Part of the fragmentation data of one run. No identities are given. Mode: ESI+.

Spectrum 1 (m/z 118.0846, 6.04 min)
strong (>30%): 118.0853
medium (5-30%): 96.9942 105.5189
weak (<5%): 115.5419

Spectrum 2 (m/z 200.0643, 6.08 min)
strong (>30%): 168.0426 176.0407 177.0471 185.0488 186.0526
medium (5-30%): 78.9634 115.0140 117.9426 125.0030 142.1278 158.0227 158.9688 159.0200 159.0350 176.9778 187.0500 194.0446 194.9908

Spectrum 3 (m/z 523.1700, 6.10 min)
strong (>30%): 265.0823
medium (5-30%): 266.0839 281.0771 299.0858
weak (<5%): 243.0989 267.0908 270.0732 280.0814 282.0786 283.0914 288.0844 306.1125 391.1162 399.1168 400.1272

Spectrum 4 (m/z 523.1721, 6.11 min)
strong (>30%): 265.0822
medium (5-30%): 266.0865 281.0765 299.0867
weak (<5%): 259.1010 260.0968 261.1820 267.0930 279.0749 282.0784 287.0855 288.0787 296.0775 297.0848 333.0628 399.1189 400.1211

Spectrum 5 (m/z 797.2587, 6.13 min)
strong (>30%): 281.0774 539.1683
medium (5-30%): 282.0801 299.0880 540.1699
weak (<5%): 283.0798 299.0473 300.0924 322.1054 416.1168 536.1550 536.6535 541.1695

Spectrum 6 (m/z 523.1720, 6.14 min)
strong (>30%): 265.0818 281.0766
medium (5-30%): 259.1012 261.1021 265.1288 266.0879 267.1062 299.0859 416.1177 498.4928 521.1522 521.2451 521.6505
weak (<5%): 282.0821 287.0861 315.0691 498.9933 507.5007

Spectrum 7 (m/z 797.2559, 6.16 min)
strong (>30%): 281.0760
medium (5-30%): 281.0429 282.0840 299.0848 300.0892 356.9985 539.0818 539.1674 540.1775 558.3469
weak (<5%): 278.9312 302.1043 538.8701 541.2621 560.8693 612.3287 636.2953 776.6311

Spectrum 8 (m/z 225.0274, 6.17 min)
strong (>30%): 141.0104 202.0137 211.0164 214.0196 223.0252
medium (5-30%): 178.0572 181.9395 184.9673 194.1068 202.2257 212.0136 212.1346 213.0602 213.0923 215.0181 221.9993 222.0748 225.0276

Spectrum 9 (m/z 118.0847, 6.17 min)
strong (>30%): 118.0872
medium (5-30%): 78.9842 96.5302

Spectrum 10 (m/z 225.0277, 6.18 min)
strong (>30%): 141.0128 211.0165 214.0194
medium (5-30%): 128.0078 137.0183 155.9981 156.9692 184.9445 193.1568 199.9932 202.0095 203.0118 207.9798 212.0133 213.0189 221.2400 223.0022 223.0239

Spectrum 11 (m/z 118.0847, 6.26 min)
strong (>30%): 118.0845
medium (5-30%): 76.9149 76.9285 94.9396 96.9959
weak (<5%): 75.0241

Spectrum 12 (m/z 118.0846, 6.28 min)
strong (>30%): 118.0848
medium (5-30%): 76.9522 106.0345
weak (<5%): 96.9949

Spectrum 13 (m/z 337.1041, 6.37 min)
strong (>30%): 337.1057
medium (5-30%): 146.9652 159.1191 180.9555 193.1584 244.0975 258.9032 272.9980 276.8920 294.9125 294.9922 306.8990 314.9278 316.0160 325.7998 333.1836 335.0116 335.2110

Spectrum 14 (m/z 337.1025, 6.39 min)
strong (>30%): 337.1006
medium (5-30%): 90.9741 159.1177 177.1617 221.0760 231.9415 239.9309 266.9337 269.9185 273.8918 284.9014 290.9084 294.9227 297.0932 306.9048 308.9037 314.0277 317.1237

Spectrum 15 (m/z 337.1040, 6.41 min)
strong (>30%): 337.1062
medium (5-30%): 159.0801 186.9421 203.0678 203.9287 225.0495 249.9577 275.8868 276.8880 281.9120 289.1668 290.8782 292.0884 293.0601 295.9411 313.9258 317.1412 335.0706

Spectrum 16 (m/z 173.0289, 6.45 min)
strong (>30%): 150.0118
medium (5-30%): 92.9481 122.0176 126.9871 127.0057 131.0101 156.9566 161.0319 168.0167
weak (<5%): 141.9809

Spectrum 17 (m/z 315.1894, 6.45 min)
strong (>30%): 315.1933
medium (5-30%): 106.0896 149.0105 149.0583 178.9915 188.9615 269.0668 291.8901
weak (<5%): 179.0664 195.9009 198.9591 200.9272 212.9211 230.9240 239.0782 255.1200 258.9041 310.9577

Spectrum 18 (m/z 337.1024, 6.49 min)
strong (>30%): 337.1055
medium (5-30%): 86.0676 135.0848 147.1165 167.0534 205.0157 209.9440 261.0881 276.9069 290.9572 294.9084 295.9277 303.9111 308.8990 322.0604 327.2336 327.8838 330.9196

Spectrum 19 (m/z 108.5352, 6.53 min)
strong (>30%): 88.9521 95.0124 105.0134

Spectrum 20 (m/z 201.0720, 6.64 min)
strong (>30%): 158.9726 176.9776 178.0559 187.0592 190.0724 194.9878
medium (5-30%): 122.9464 131.9710 135.9677 140.0294 143.0945 149.0286 151.0401 156.9859 159.0366 168.0488 169.0551 187.0366

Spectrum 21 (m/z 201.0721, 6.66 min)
strong (>30%): 176.9769 178.0574 187.0592 201.0733
medium (5-30%): 114.9701 140.0291 158.9670 172.1052 177.0475 181.9845 187.0378 189.0334 189.7835 190.0619 192.0662 194.7946 194.9911 199.0739

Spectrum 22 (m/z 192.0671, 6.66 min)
strong (>30%): 178.0552 187.0624
medium (5-30%): 81.0302 107.9590 152.0609 154.0194 159.0463 160.0145 164.0687 165.1246 179.0597 185.0746 187.0361 190.0638
weak (<5%): 153.0633

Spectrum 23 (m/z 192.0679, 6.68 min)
strong (>30%): 178.0545 187.0593
medium (5-30%): 115.0531 154.0750 160.0443 169.0476 172.0583 180.0603 189.0198 190.0633
weak (<5%): 124.0779 135.0467 147.0143 152.0057 153.0690 185.0556 189.0925 189.2173

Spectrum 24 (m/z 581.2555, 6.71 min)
strong (>30%): 581.2578
medium (5-30%): 187.0920 337.1104 579.2568
weak (<5%): 125.0977 209.0804 221.0882 327.0584 355.1300 356.1581 435.2047 436.1787 441.4822 466.3337 484.7697 518.8013 532.0154 566.9480

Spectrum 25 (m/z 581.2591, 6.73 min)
strong (>30%): 581.2529
medium (5-30%): 188.9148 208.9572 254.9174 337.1006 355.0956 355.1342 399.8542 405.3961 470.3222 470.8078 517.2986 523.9006 533.5922 544.1376 578.3347 579.1689 579.2497

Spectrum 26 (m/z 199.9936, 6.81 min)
strong (>30%): 176.9785 199.9915
medium (5-30%): 112.0057 125.0016 139.0633 145.0659 158.9661 159.0307 171.0333 174.9531 175.9722 176.0117 181.1150 185.0512 185.0989 193.0573 193.9747 194.9893

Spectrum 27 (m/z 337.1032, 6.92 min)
strong (>30%): 337.0996
medium (5-30%): 159.0369 189.1519 203.9495 213.0506 245.1165 249.0750 255.0001 259.8993 266.9464 272.8831 290.9547 304.7331 311.9099 315.9518 325.0940 332.9236 335.1443

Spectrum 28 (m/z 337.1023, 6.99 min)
strong (>30%): 337.1059
medium (5-30%): 185.0050 222.8852 230.0395 234.9520 251.7284 266.9512 267.9116 281.0000 283.0477 290.9020 290.9557 291.1293 294.9156 297.8960 303.1502 327.9077 335.2056

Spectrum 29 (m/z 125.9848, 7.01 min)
strong (>30%): 84.9587
medium (5-30%): 86.9533 110.9979 115.9386 115.9685 125.9872
weak (<5%): 97.0054

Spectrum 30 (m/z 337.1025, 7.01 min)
strong (>30%): 337.1003
medium (5-30%): 127.0804 170.9374 195.0356 214.1272 254.8773 260.0986 268.9091 276.8730 278.8982 290.8942 294.9121 301.9301 306.8991 312.9159 330.0016 330.6695 330.9209

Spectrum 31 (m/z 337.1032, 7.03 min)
strong (>30%): 337.1029
medium (5-30%): 105.0777 159.0051 171.0789 219.0201 250.9379 254.8811 275.1599 291.1351 294.9229 295.9235 297.8814 298.0715 312.9182 316.3739 330.9314 335.0267 335.1402

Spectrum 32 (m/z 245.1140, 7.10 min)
strong (>30%): 245.1130
medium (5-30%): 84.9602 115.0202 131.0488 160.0569 163.0348 175.0385 187.1236 188.0695 189.0370 202.9622 203.0740 214.0513 221.0093 230.9359 236.9628
weak (<5%): 180.9747

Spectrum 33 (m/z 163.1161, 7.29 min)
strong (>30%): 163.1161
medium (5-30%): 105.0555 106.0620 120.0440 127.0688 134.0933 141.0848 142.9825 148.0856 149.1046 161.0315
weak (<5%): 107.0638 118.0684 121.0872 122.0817 142.8216 149.9917 158.9929

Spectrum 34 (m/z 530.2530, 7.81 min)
strong (>30%): 189.0533 203.0695 255.1005 283.1301 485.1917 486.1943
medium (5-30%): 159.0376 190.0599 229.0838 256.1147 284.1019 284.1387 284.9980 319.9238 363.0908 485.1300 487.1996 530.2472

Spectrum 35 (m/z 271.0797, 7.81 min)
strong (>30%): 271.0818
medium (5-30%): 128.0575 151.8542 159.0389 169.1495 187.1426 191.9363 207.0423 210.0638 212.9010 218.9259 228.1838 231.1254 238.8989 242.0247 251.9097 260.9415 263.0960

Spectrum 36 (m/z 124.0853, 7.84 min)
strong (>30%): 124.0849
medium (5-30%): 84.9592 97.0250

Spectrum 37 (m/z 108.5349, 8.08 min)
strong (>30%): 87.0025 96.0089
medium (5-30%): 95.0116 98.0126 105.0271

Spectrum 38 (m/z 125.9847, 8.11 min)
strong (>30%): 84.9582
medium (5-30%): 85.0356 90.0789 102.9688 114.0221 125.9831

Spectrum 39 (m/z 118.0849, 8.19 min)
strong (>30%): 118.0841
medium (5-30%): 94.9410 96.5301 96.9940

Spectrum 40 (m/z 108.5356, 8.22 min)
strong (>30%): 87.0039 95.0300 96.0097 97.0077 105.0126

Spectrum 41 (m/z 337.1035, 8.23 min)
strong (>30%): 337.1011
medium (5-30%): 179.1055 187.0036 200.0441 248.9392 260.9160 269.0054 270.9181 277.8998 278.1985 289.9070 290.8963 291.1911 292.9026 293.9070 298.0412 306.8708 311.9012

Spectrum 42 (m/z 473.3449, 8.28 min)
strong (>30%): 473.3481
medium (5-30%): 161.0948 227.0839 305.1430 319.9179 334.8733 342.8750 351.8195 384.2351 392.3080 397.3547 399.3318 402.9810 405.3544 410.9357 430.7562 439.4113 451.9136

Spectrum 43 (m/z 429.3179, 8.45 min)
strong (>30%): 429.3185
medium (5-30%): 81.0720 278.9086 279.9263 291.9982 321.0634 330.8855 341.8506 342.3470 353.4192 369.8782 376.8735 382.0009 391.8930 391.9762 405.0346 408.3626
weak (<5%): 372.8712

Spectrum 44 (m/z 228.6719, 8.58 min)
strong (>30%): 154.1117 175.0401 184.9802 185.0552 202.0665 207.1413 213.0589
medium (5-30%): 101.8915 146.0920 162.1242 162.9984 163.9699 185.1131 187.0381 198.7828 200.1316 219.0668 223.9413

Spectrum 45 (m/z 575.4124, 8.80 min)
strong (>30%): 575.4127
medium (5-30%): 145.0482 357.8783 401.8308 412.8351 441.3490 456.3699 512.6874 528.8564 573.3618
weak (<5%): 354.3137 395.9042 400.8472 408.1161 408.8724 459.4919 467.8128 537.9334

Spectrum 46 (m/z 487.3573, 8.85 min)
strong (>30%): 487.3612
medium (5-30%): 247.9342 283.1887 292.8429 305.8322 359.8382 366.8712 367.3491 392.8626 449.8146 458.8235 465.2676 467.2940 471.9399 482.8907
weak (<5%): 172.9404 394.2888 450.3163

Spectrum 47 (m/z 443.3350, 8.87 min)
strong (>30%): 443.3351
medium (5-30%): 356.9931 368.8621 371.8503 397.8604 403.1830 415.1305
weak (<5%): 274.8717 304.9249 306.8834 311.3638 312.1463 326.8459 339.8363 352.3268 369.8424 394.1767 433.1321

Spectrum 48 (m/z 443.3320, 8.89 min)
strong (>30%): 443.3323
medium (5-30%): 134.9984 271.9160 306.9167 327.8783 332.8901 333.8176 350.8672 352.3293 357.3414 368.3525 379.8454 382.8553 403.1339 403.1789 425.9830 432.7371 441.3201

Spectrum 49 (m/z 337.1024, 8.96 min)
strong (>30%): 337.1007
medium (5-30%): 132.9924 157.0649 157.9890 191.0204 228.8790 245.2404 272.0081 292.0584 297.0950 306.8965 313.0906 315.1089 317.0427 317.0969 326.9195 330.9091 332.8898

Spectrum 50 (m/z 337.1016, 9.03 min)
strong (>30%): 337.1019
medium (5-30%): 141.8695 142.8308 158.9661 174.9754 189.9910 205.0389 290.8972 292.1723 295.0821 297.8869 298.1412 298.8380 312.9218 315.9827 319.1987 325.3718 335.1302

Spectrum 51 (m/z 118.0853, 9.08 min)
strong (>30%): 118.0856
medium (5-30%): 116.9714 117.0625 117.9622

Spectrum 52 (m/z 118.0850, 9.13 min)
strong (>30%): 118.0856
medium (5-30%): 116.9647 117.0713 117.9763 118.0626

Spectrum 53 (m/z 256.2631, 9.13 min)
strong (>30%): 256.2643
medium (5-30%): 88.0730 124.1166 134.9391 188.0889 209.9466 217.9540 230.0361 231.9239 236.8880 236.9477 244.0721 252.9162 252.9510
weak (<5%): 187.0956 203.0144 232.9859 234.9417

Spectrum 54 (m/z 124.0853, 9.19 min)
strong (>30%): 124.0841
medium (5-30%): 84.9575 109.0337 121.0000
weak (<5%): 84.9424 99.0409 102.9695 109.0042 111.9745 113.9615

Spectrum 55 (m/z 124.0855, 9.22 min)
strong (>30%): 124.0840
medium (5-30%): 83.0596 84.9602 100.0317

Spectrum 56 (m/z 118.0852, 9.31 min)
strong (>30%): 118.0844
medium (5-30%): 100.0753

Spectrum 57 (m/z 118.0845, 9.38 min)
strong (>30%): 118.0860
weak (<5%): 100.1025

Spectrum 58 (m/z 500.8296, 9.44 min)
strong (>30%): 500.8303
medium (5-30%): 313.7217 373.7498 416.8490 429.8402
weak (<5%): 147.1202 303.8842 308.1989 322.7339 331.7423 345.3033 377.8313 387.7617 414.4938 435.2646 461.1403 480.2742 491.8171

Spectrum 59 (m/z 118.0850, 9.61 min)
strong (>30%): 118.0854
medium (5-30%): 88.0201

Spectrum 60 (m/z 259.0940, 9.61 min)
strong (>30%): 173.0453 189.0544 201.0510 205.0474 215.0339 227.0724 229.0301 229.0728 241.0784 244.0600 244.9391 252.8648 252.9468
medium (5-30%): 194.0521 228.0664 230.0584 253.9517 254.9484

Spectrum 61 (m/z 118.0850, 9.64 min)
strong (>30%): 118.0849
medium (5-30%): 97.0238 103.9471 115.9613

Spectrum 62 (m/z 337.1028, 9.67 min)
strong (>30%): 337.1033
medium (5-30%): 81.0687 158.9285 184.9859 225.1026 237.8861 244.0317 248.1324 270.8175 270.9504 281.8906 284.9064 289.9253 299.9000 313.0498 314.0103 323.7293 327.8694

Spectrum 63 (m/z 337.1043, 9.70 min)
strong (>30%): 337.1053
medium (5-30%): 249.8994 251.0857 254.8729 272.8739 286.9603 288.8963 294.8938 299.8953 307.8861 308.8488 312.2466 312.8704 313.1048 314.8781 314.9785 317.0023 333.8785

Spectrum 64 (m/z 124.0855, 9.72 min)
strong (>30%): 124.0858
medium (5-30%): 84.9588
weak (<5%): 84.0542 100.0324

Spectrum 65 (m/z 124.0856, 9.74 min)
strong (>30%): 124.0848
medium (5-30%): 84.9588

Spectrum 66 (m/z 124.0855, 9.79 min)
strong (>30%): 124.0857
medium (5-30%): 80.0490 84.9547 116.9681
weak (<5%): 83.0593 107.0500 115.9608

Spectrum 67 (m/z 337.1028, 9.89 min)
strong (>30%): 337.1023
medium (5-30%): 168.9054 195.1371 230.9260 254.8818 261.1015 280.1932 295.9576 298.9053 305.0106 308.7636 308.9122 321.9855 323.6830 335.1443

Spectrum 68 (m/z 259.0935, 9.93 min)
strong (>30%): 252.9459 259.0947
medium (5-30%): 83.0452 153.0675 177.0505 195.0350 205.0504 213.0557 217.0508 226.0636 228.0669 229.0525 234.9368 240.9402 243.0686 243.1268 244.0797 254.9728

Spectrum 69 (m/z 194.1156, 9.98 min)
strong (>30%): 194.1179
medium (5-30%): 117.9991 125.9654 135.0434 136.0068 151.0954 170.0179 178.9972 179.0443
weak (<5%): 170.9828

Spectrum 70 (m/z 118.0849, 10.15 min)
strong (>30%): 118.0851
weak (<5%): 76.9287 94.9422 103.0291 104.9393 112.9506

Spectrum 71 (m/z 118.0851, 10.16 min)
strong (>30%): 118.0849
weak (<5%): 94.9403

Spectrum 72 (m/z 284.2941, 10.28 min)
strong (>30%): 269.9224 284.2963
medium (5-30%): 81.0701 101.0574 139.0765 143.0455 156.1322 167.9888 186.8889 222.9170 233.9015 236.8637 238.9147 259.9081 260.9124 261.9006 279.9465 280.8908

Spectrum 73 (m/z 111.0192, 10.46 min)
strong (>30%): 88.0029 97.0077 98.0066 106.0135
medium (5-30%): 75.9354 83.9941 88.0229 94.9561 96.0071 101.9939 102.0345 102.1101 107.0113 109.0169 109.0331 111.0157

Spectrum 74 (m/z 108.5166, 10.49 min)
strong (>30%): 97.0098 98.0120 106.0115
medium (5-30%): 84.0033 87.9985 88.9930 98.8835 98.9563 100.9426 104.0321 105.0200

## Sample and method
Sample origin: Citrus sinensis
Acquired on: maXis 4G
Study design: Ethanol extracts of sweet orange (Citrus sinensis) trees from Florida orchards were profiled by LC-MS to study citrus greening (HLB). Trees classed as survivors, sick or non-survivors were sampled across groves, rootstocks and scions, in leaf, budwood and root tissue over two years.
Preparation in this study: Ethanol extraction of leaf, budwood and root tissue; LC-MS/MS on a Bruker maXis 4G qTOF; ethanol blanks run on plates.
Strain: Parson Brown scion
Setting: orchard grove
Genotype: rootstock Sour Orange
Material: Budwood
Extract: ethanol
Health: Survivor
Disease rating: 2.5
Project: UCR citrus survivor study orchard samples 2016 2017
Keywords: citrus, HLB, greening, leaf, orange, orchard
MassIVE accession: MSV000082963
